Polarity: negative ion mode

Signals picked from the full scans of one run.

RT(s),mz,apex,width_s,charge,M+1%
436,161.894,4.6e1,34,-,-
437,159.893,5.5e1,27,-,-
442,164.896,4.6e1,119,-,-
453,159.894,5.9e1,159,-,-
463,161.895,3.8e1,23,-,-
475,161.895,4.1e1,80,-,-
499,158.894,3.7e1,22,-,-
507,146.900,4.0e1,8,-,-
510,493.226,6.1e1,11,-,-
512,158.893,3.4e1,35,-,-
519,115.920,3.9e1,59,-,-
521,809.388,8.2e1,8,-,-
521,855.402,3.9e1,6,-,-
535,855.387,6.7e1,10,1,42
536,809.382,1.4e2,12,1,35
541,146.900,4.3e1,41,-,-
543,530.088,9.3e1,11,1,42
543,633.001,3.8e1,8,-,-
544,635.019,6.0e1,6,-,-
545,461.231,6.4e1,12,1,22
550,293.179,5.4e1,9,-,-
552,164.896,3.4e1,29,-,-
554,158.892,3.3e1,8,-,-
560,647.331,5.5e1,6,-,-
561,146.898,3.3e1,59,-,-
568,164.895,3.6e1,9,-,-
569,161.893,3.6e1,21,-,-
575,368.977,7.1e1,10,-,-
581,164.897,3.5e1,21,-,-
593,156.897,3.4e1,13,-,-
618,156.895,3.6e1,52,-,-
625,159.894,4.1e1,141,-,-
626,162.892,5.4e1,12,-,-
635,474.263,4.2e1,13,-,-
660,160.892,3.5e1,50,-,-
669,156.895,3.5e1,11,-,-
690,162.893,5.4e1,123,-,-
705,265.150,8.3e1,15,-,-
754,277.217,6.5e1,11,-,-
755,445.237,7.6e2,12,1,26
